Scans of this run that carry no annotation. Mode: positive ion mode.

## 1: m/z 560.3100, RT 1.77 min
104.108,3%
184.074,20%
185.077,9%
186.078,7%
501.239,16%
504.278,4%
506.353,15%
524.364,92%
543.387,3%
560.312,100%

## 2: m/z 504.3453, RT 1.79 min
86.098,2%
163.017,4%
184.076,1%
195.124,15%
343.196,9%
363.312,21%
380.339,7%
445.275,5%
465.389,2%
504.348,100%

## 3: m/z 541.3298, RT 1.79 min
104.108,15%
184.073,12%
339.292,6%
363.313,7%
445.273,5%
457.207,6%
475.217,5%
504.282,5%
504.348,100%
523.362,5%

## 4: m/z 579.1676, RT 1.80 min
146.982,3%
339.290,13%
441.240,3%
485.267,100%
544.340,45%
549.157,4%
579.171,8%

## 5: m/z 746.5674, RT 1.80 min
133.087,2%
177.113,2%
184.074,6%
504.346,7%
522.359,73%
547.335,14%
716.391,7%
729.547,2%
746.567,100%

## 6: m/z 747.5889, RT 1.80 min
133.086,7%
177.114,14%
221.138,5%
504.351,12%
522.356,100%
541.330,7%
547.333,82%
548.337,29%
716.385,16%
729.541,9%

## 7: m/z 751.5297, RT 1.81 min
177.111,2%
522.356,11%
547.338,14%
548.338,11%
729.543,2%
746.565,75%
747.570,100%
751.523,64%

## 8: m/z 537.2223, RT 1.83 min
148.890,4%
232.984,5%
250.994,5%
269.004,5%
305.250,3%
322.275,15%
343.194,51%
477.187,19%
495.197,3%
537.224,100%

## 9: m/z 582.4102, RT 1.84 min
184.073,17%
504.347,9%
522.357,100%
523.361,6%
524.363,35%
580.409,5%
582.418,3%

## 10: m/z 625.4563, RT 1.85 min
104.108,10%
184.073,2%
504.350,1%
506.357,1%
522.357,15%
523.361,4%
524.362,24%
582.417,2%
623.485,1%
625.458,100%

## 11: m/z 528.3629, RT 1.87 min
104.107,4%
149.022,2%
319.195,100%
320.201,3%
334.170,4%
337.207,63%
379.213,2%
379.240,2%
469.293,25%
528.365,80%

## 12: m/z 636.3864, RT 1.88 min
184.073,11%
441.988,3%
498.152,8%
557.166,37%
616.180,100%
618.007,3%
636.393,39%

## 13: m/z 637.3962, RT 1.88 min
59.064,5%
184.073,45%
185.076,6%
441.989,13%
498.142,3%
557.167,25%
616.181,86%
618.009,10%
619.012,5%
637.396,100%

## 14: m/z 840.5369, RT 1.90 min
485.268,3%
504.279,2%
544.341,12%
560.304,5%
637.216,1%
637.399,2%
663.176,1%
663.467,28%
738.366,2%
840.546,100%

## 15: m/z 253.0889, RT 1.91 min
59.063,49%
116.968,36%
134.979,2%
152.990,3%
195.037,100%
217.019,22%
253.090,7%

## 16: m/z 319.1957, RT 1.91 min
195.037,86%
217.018,8%
253.089,8%
317.179,2%
319.196,100%

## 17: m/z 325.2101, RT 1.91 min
195.036,32%
217.020,3%
239.100,2%
253.093,2%
319.195,100%
325.212,96%

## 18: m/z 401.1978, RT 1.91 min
195.036,9%
289.074,5%
319.196,100%
325.214,100%
337.206,66%
359.189,6%
360.218,3%
377.231,3%
383.323,11%
401.197,97%

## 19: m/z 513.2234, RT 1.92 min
166.062,4%
184.074,100%
232.983,6%
250.993,4%
319.198,4%
327.290,14%
433.274,4%
492.345,28%
510.357,59%
513.225,50%

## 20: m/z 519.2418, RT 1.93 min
184.073,24%
239.000,14%
269.005,14%
319.193,15%
325.213,15%
492.345,23%
510.356,50%
513.225,100%
513.365,72%
519.242,11%

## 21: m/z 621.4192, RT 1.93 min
177.112,3%
415.255,28%
555.168,5%
597.459,4%
614.183,19%
614.485,100%
621.416,26%

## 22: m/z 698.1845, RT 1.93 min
415.254,18%
521.140,10%
594.169,12%
614.180,17%
614.483,100%
621.340,6%
621.417,53%
638.157,40%
656.169,64%
698.180,49%

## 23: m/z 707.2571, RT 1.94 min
427.013,17%
445.024,17%
521.139,12%
614.183,9%
614.484,49%
621.420,18%
638.161,9%
656.171,100%
698.186,35%
707.253,37%

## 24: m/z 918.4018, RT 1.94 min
427.012,14%
445.023,41%
594.164,10%
614.484,30%
621.421,17%
638.159,21%
656.170,100%
698.183,22%
707.255,48%
918.401,81%

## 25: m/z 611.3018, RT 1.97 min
177.112,3%
371.230,34%
511.282,9%
512.364,6%
553.432,6%
570.356,12%
570.460,100%
611.302,39%

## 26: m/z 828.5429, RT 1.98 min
532.341,2%
548.303,3%
560.171,3%
570.462,2%
611.301,4%
611.493,3%
619.187,30%
619.443,44%
634.182,6%
828.548,100%

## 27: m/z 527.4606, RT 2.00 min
89.061,8%
133.086,11%
177.113,13%
178.117,4%
239.150,4%
283.176,5%
327.204,100%
328.207,70%
509.407,10%
510.410,22%

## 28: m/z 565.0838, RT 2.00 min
195.036,26%
310.999,5%
327.203,14%
328.207,12%
329.009,13%
371.057,100%
510.409,6%
526.435,5%
527.438,65%
565.087,6%

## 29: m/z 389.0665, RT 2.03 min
116.969,11%
195.037,100%
371.056,19%
389.067,5%

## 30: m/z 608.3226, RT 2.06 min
327.292,5%
433.204,3%
463.214,3%
473.265,68%
489.232,2%
492.278,6%
532.283,11%
532.340,100%
548.305,10%
608.325,99%

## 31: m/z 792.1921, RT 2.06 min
433.207,1%
463.213,2%
473.265,4%
492.279,3%
532.340,7%
548.304,4%
598.168,18%
608.326,35%
616.179,6%
792.198,100%

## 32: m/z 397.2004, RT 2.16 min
119.086,15%
195.121,18%
263.129,12%
295.194,18%
313.205,64%
314.210,9%
331.213,9%
377.202,13%
377.267,100%
397.201,32%

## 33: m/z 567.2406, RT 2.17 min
59.064,6%
184.074,24%
217.020,3%
237.086,3%
411.053,5%
443.222,4%
443.338,100%
518.355,8%
536.372,98%
567.241,5%

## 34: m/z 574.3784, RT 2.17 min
184.074,44%
195.037,3%
441.951,3%
443.336,72%
508.252,4%
518.370,10%
536.376,100%
567.226,5%
567.246,7%
567.326,4%

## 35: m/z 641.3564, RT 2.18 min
443.337,4%
531.274,8%
536.370,6%
558.166,2%
559.170,16%
574.400,6%
576.331,8%
618.184,100%
618.344,10%

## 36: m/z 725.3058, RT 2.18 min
195.036,100%
217.018,3%
443.335,2%
531.277,8%
536.377,3%
559.169,8%
576.331,5%
618.184,49%
618.352,5%
725.306,53%

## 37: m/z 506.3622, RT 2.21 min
195.123,100%
295.194,12%
311.017,9%
313.209,25%
331.227,7%
337.275,13%
355.284,30%
377.327,73%
394.354,33%
506.359,64%

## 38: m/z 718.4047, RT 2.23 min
184.073,30%
503.307,10%
506.361,3%
524.373,100%
625.313,3%
716.556,66%
718.402,24%

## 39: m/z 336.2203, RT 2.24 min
215.095,2%
217.019,100%
295.196,73%
313.206,83%
331.218,11%
336.219,4%

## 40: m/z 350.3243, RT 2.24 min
89.061,16%
133.087,4%
151.097,100%
217.019,16%
295.196,14%
313.207,52%
331.217,4%
333.302,15%
350.328,9%

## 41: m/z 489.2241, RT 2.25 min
148.889,5%
232.984,16%
250.994,13%
269.004,7%
313.204,4%
369.304,4%
428.312,3%
428.344,4%
428.375,100%
489.225,70%

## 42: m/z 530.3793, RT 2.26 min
184.074,100%
232.983,3%
250.994,3%
341.307,4%
471.306,5%
489.226,25%
506.364,7%
524.375,28%
530.379,21%

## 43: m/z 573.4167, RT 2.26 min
195.036,4%
306.012,2%
341.310,21%
363.288,3%
453.188,4%
487.283,57%
503.260,10%
546.355,100%
562.329,52%
573.418,44%

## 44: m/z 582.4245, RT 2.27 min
184.073,33%
341.305,3%
487.283,12%
503.255,2%
506.364,4%
524.374,100%
546.355,20%
562.330,9%
573.419,15%
582.427,12%

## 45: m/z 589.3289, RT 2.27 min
59.063,7%
184.074,26%
395.076,5%
487.279,6%
524.374,100%
546.357,11%
562.332,4%
573.415,8%
582.429,8%
589.329,36%

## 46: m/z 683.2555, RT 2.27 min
427.013,25%
445.024,21%
459.283,22%
524.375,13%
589.332,9%
589.433,8%
614.186,7%
672.424,11%
672.531,100%
683.258,42%

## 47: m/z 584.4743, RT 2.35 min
177.112,5%
184.073,13%
185.076,6%
186.078,4%
371.229,35%
508.368,9%
525.377,6%
526.379,66%
567.448,5%
584.475,100%

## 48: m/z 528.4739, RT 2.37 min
184.074,100%
185.077,52%
186.079,73%
187.081,19%
343.316,7%
506.364,39%
507.367,7%
509.372,68%
510.374,15%
522.362,7%

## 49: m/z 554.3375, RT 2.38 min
184.075,5%
185.076,7%
186.080,8%
470.307,6%
508.370,4%
509.374,12%
510.379,11%
527.382,100%
528.384,86%
529.383,22%

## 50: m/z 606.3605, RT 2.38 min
185.078,4%
186.083,4%
503.235,6%
506.365,4%
509.374,23%
510.382,8%
527.382,100%
528.385,80%
529.388,26%
606.366,38%

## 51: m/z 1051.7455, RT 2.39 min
184.074,4%
506.364,6%
507.366,5%
524.374,47%
525.377,47%
526.378,3%
628.478,3%
1048.745,100%
1051.756,70%

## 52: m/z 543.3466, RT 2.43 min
104.108,11%
327.202,9%
341.307,6%
459.221,4%
477.231,3%
506.294,6%
506.362,25%
513.810,6%
540.450,28%
543.346,100%

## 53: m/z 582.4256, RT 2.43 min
104.108,3%
184.074,13%
506.363,9%
524.373,100%
543.347,7%
582.427,11%

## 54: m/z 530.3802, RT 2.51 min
104.109,3%
283.176,16%
341.307,9%
471.307,21%
479.392,8%
482.324,10%
496.344,13%
496.423,33%
501.377,100%
530.381,64%

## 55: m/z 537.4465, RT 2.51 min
341.307,9%
427.286,8%
471.306,43%
482.327,13%
496.340,12%
496.423,30%
501.378,85%
530.212,14%
530.382,100%
537.451,18%

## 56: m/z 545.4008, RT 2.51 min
283.175,11%
471.307,61%
482.317,11%
496.426,34%
501.379,97%
530.211,18%
530.378,100%
537.224,32%
537.451,33%
545.405,30%

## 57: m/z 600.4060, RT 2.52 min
146.982,2%
341.306,11%
443.258,2%
487.282,100%
546.356,89%
600.403,6%

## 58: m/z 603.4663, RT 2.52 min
321.210,6%
339.219,5%
341.304,7%
443.250,3%
487.281,93%
545.352,3%
546.353,100%
600.289,4%
600.406,18%
603.466,8%

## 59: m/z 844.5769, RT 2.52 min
321.212,5%
339.219,8%
487.282,57%
546.355,48%
600.400,7%
603.333,3%
603.353,3%
603.464,8%
650.135,4%
844.576,100%

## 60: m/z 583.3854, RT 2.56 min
195.036,17%
219.175,100%
371.056,13%
389.066,5%
513.297,41%
525.376,28%
532.379,3%
550.388,26%
572.370,89%
583.387,63%

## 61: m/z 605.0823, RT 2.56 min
195.036,20%
217.019,83%
219.175,100%
371.056,17%
411.048,66%
513.297,17%
525.377,49%
550.392,13%
572.369,36%
583.388,72%

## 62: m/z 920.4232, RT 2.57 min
217.019,53%
219.175,17%
411.047,62%
525.376,17%
572.369,11%
583.385,36%
605.069,10%
638.162,17%
656.171,63%
920.417,100%

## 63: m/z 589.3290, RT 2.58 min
59.063,30%
195.036,26%
311.000,5%
329.008,12%
371.056,97%
395.077,9%
531.277,30%
553.259,22%
565.086,7%
589.330,100%

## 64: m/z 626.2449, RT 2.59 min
195.036,2%
268.301,6%
329.008,3%
371.055,19%
395.076,3%
516.279,9%
531.274,8%
553.258,7%
589.330,39%
626.247,100%

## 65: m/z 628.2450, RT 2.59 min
268.301,10%
371.053,5%
406.310,3%
516.277,11%
518.274,4%
531.272,2%
589.330,15%
626.249,69%
626.317,2%
628.245,100%

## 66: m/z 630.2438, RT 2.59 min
268.301,11%
406.311,3%
516.278,11%
518.277,10%
531.279,11%
589.335,7%
626.247,40%
628.247,100%
630.245,61%

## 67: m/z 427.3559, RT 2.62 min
165.090,4%
195.123,19%
391.342,21%
408.364,13%
413.325,100%
427.355,5%

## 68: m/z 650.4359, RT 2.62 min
184.073,50%
195.123,10%
287.017,3%
391.344,18%
408.372,14%
413.281,5%
413.324,100%
427.273,3%
427.306,4%
427.355,7%

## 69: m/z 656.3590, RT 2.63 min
184.073,2%
413.326,4%
526.186,3%
527.186,6%
582.247,8%
583.250,29%
638.311,5%
639.313,100%
650.431,12%

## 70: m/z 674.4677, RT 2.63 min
527.188,11%
527.304,6%
545.314,13%
582.247,15%
583.252,46%
614.183,9%
616.178,16%
639.314,100%
656.340,12%
674.459,28%

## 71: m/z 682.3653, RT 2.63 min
323.186,7%
527.299,9%
545.313,11%
583.251,16%
614.181,8%
616.179,18%
637.307,17%
639.311,40%
674.454,22%
682.364,100%

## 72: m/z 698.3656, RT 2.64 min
525.182,3%
526.184,5%
581.243,9%
582.247,29%
637.307,13%
638.161,4%
638.310,100%
656.170,6%
682.365,9%
698.371,6%

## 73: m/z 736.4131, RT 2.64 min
100.113,8%
525.183,1%
526.184,3%
581.242,4%
582.247,14%
637.307,4%
638.311,30%
656.170,4%
698.368,2%
736.412,100%

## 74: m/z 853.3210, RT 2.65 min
217.018,27%
617.178,3%
659.289,54%
736.412,17%
741.289,5%
853.318,100%

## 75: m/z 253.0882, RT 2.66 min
59.064,43%
116.969,36%
134.978,3%
152.990,2%
195.037,100%
253.090,5%

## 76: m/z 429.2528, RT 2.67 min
195.037,10%
295.195,63%
313.206,53%
329.009,3%
331.217,6%
353.267,48%
369.233,14%
371.057,15%
411.349,3%
429.253,100%

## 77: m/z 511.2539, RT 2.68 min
295.196,32%
313.207,100%
331.217,14%
353.267,18%
369.232,9%
371.058,6%
377.201,8%
429.255,74%
451.236,40%
511.255,13%

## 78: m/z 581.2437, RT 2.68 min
184.074,17%
313.206,6%
337.025,5%
393.088,4%
429.254,6%
451.234,8%
520.379,8%
525.183,14%
538.388,100%
581.245,69%

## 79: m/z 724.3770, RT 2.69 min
337.025,8%
393.091,6%
451.232,3%
469.119,5%
520.377,5%
525.181,27%
538.390,51%
581.244,100%
581.362,6%
724.376,23%

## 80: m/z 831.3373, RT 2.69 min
195.036,100%
525.182,6%
538.388,15%
581.244,25%
581.364,2%
619.005,2%
724.377,15%
724.455,3%
831.337,85%

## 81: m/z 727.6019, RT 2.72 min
59.064,5%
353.268,4%
691.317,6%
691.532,100%
727.604,29%

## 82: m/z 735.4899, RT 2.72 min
313.207,13%
369.232,13%
607.466,14%
617.179,12%
625.475,18%
691.530,71%
699.509,29%
727.389,13%
727.604,44%
735.488,100%

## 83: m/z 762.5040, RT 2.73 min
295.196,8%
313.207,13%
369.233,10%
432.229,63%
607.461,7%
625.474,10%
691.531,8%
699.511,16%
735.488,33%
762.508,100%

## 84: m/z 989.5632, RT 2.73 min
295.195,4%
313.208,13%
369.233,6%
432.229,67%
659.288,22%
699.508,7%
727.597,4%
735.492,10%
762.505,100%
989.569,12%

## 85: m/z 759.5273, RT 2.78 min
295.195,4%
313.206,7%
344.310,5%
369.233,5%
429.254,43%
552.257,5%
554.252,7%
664.222,100%
699.510,16%
759.531,50%

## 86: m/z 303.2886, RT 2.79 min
104.992,3%
149.134,18%
196.962,33%
241.986,15%
265.128,16%
265.179,22%
265.258,100%

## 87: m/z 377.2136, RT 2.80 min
247.243,32%
256.965,9%
265.254,60%
274.975,10%
283.264,7%
339.291,100%
347.168,9%
357.302,59%
362.192,79%
377.215,56%

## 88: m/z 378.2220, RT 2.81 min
182.096,12%
247.242,3%
265.254,5%
337.295,7%
339.293,12%
347.172,5%
357.303,8%
362.193,29%
363.194,7%
378.222,100%

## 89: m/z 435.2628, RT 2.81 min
182.096,9%
195.038,3%
337.293,6%
339.291,4%
353.264,4%
362.190,12%
363.194,11%
377.213,7%
378.223,100%
435.259,7%

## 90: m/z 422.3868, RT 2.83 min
151.095,9%
195.037,76%
268.952,10%
310.997,13%
319.285,31%
329.008,24%
353.044,7%
371.055,100%
371.242,7%
405.358,9%

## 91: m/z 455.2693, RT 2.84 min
195.036,16%
319.287,37%
321.212,100%
329.010,15%
339.222,92%
371.055,64%
395.249,42%
405.364,12%
422.386,11%
455.270,98%

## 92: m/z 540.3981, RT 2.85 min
184.073,17%
327.203,3%
520.380,9%
538.389,100%
540.394,21%

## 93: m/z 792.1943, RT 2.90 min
184.074,2%
466.331,1%
598.168,17%
616.180,5%
622.046,1%
622.344,3%
622.410,15%
674.197,1%
706.086,1%
792.199,100%

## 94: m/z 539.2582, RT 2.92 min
159.080,23%
184.074,13%
185.076,4%
231.079,5%
379.228,5%
379.283,100%
425.309,6%
468.344,22%
468.396,6%
539.260,36%

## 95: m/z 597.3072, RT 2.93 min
59.063,3%
195.035,26%
268.950,3%
310.997,7%
329.009,15%
353.042,4%
371.055,100%
565.084,6%
597.311,15%

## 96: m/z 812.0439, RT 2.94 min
371.054,4%
441.988,4%
531.275,6%
597.307,3%
616.177,9%
617.181,41%
618.006,43%
618.183,100%
630.382,10%
812.037,13%

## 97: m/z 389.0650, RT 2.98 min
116.968,12%
195.037,100%
371.056,21%
389.067,6%

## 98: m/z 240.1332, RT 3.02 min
85.041,5%
127.086,6%
156.076,3%
158.013,3%
195.036,100%
198.091,5%
198.124,3%
237.084,50%
240.135,23%

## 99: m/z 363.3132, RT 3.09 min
254.255,15%
274.974,12%
283.261,16%
284.266,100%
286.311,35%
292.984,8%
328.294,70%
339.290,54%
345.301,7%
346.303,64%

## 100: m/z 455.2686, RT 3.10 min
239.002,5%
239.150,7%
261.115,8%
321.210,21%
339.222,10%
379.282,100%
395.245,7%
421.359,6%
438.379,8%
455.271,28%

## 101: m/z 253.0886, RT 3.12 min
59.063,39%
116.968,33%
134.978,2%
152.989,2%
195.036,100%
253.089,6%

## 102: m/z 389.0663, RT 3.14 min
116.968,12%
134.978,2%
195.036,100%
367.284,10%
371.056,21%
389.066,6%

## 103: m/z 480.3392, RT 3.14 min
195.036,100%
286.311,58%
329.007,2%
338.203,2%
371.056,29%
379.226,2%
389.065,7%
480.339,7%

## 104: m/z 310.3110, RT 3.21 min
146.873,2%
195.037,3%
217.018,93%
228.231,51%
229.152,3%
250.992,3%
271.267,13%
275.051,3%
293.188,6%
310.311,100%

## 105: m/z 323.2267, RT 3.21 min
56.969,2%
195.037,2%
217.017,40%
225.112,1%
228.233,44%
243.122,2%
268.160,2%
271.262,9%
310.311,63%
323.225,100%

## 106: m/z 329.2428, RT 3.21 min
195.040,4%
197.085,4%
217.018,20%
228.233,22%
239.133,2%
269.004,2%
271.269,4%
310.310,45%
323.228,63%
329.243,100%

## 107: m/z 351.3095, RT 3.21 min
217.016,3%
228.234,3%
310.311,10%
311.022,2%
323.229,11%
329.244,32%
329.302,4%
329.328,2%
341.237,36%
351.310,100%

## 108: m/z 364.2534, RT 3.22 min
310.311,5%
323.227,41%
329.209,3%
329.245,15%
329.298,17%
341.238,46%
347.308,11%
350.210,3%
351.309,100%
359.250,3%

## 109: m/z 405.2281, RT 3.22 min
195.036,7%
323.227,59%
329.296,8%
341.237,100%
351.308,21%
359.247,5%
364.252,7%
383.281,5%
383.369,9%
405.229,17%

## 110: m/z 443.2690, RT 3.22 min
309.211,25%
323.228,42%
327.222,20%
341.237,100%
351.308,10%
359.246,6%
383.248,14%
383.366,6%
405.229,12%
443.267,41%

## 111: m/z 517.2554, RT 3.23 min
232.982,24%
250.994,15%
309.210,21%
323.226,40%
327.221,66%
341.236,92%
383.250,16%
405.228,11%
443.267,51%
517.254,100%

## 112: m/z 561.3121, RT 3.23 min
217.018,64%
250.994,16%
269.004,18%
309.213,9%
323.226,14%
327.220,24%
341.237,37%
443.269,20%
517.256,100%
561.316,15%

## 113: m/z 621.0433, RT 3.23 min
217.017,71%
269.002,20%
341.238,31%
427.011,38%
443.267,20%
445.025,34%
517.256,100%
561.314,27%
603.028,34%
621.041,74%

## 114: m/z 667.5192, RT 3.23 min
217.018,23%
269.005,14%
309.211,12%
327.220,13%
427.020,17%
445.025,45%
517.256,35%
603.031,29%
621.041,52%
667.518,100%

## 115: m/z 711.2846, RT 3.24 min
327.221,16%
341.237,7%
367.284,9%
427.012,64%
445.024,68%
517.255,12%
603.028,11%
621.043,17%
667.521,82%
711.287,100%

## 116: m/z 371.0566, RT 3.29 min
116.968,9%
184.855,5%
195.036,100%
268.949,9%
295.004,3%
309.279,13%
310.997,13%
329.007,25%
353.043,6%
371.054,93%

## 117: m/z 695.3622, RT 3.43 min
59.063,7%
393.086,4%
442.993,3%
579.537,3%
580.539,16%
581.244,5%
619.015,6%
635.178,3%
637.309,100%
695.363,78%

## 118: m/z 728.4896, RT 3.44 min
184.073,26%
580.541,7%
635.176,2%
635.307,1%
637.309,13%
695.134,2%
695.247,1%
695.361,37%
695.540,2%
728.490,100%

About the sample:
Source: Mus musculus
Time: 10.5 months of age
Material: plasma
Treatment: western diet (maternal)
Method: QTOF positive mode
Data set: Metabolomics Workbench ST000779 - GNPS - Lipidomics pilot project for mice exposure to bisphenol A and high fat diets
Tags: Metabolomics Workbench, ST000779, MS analysis
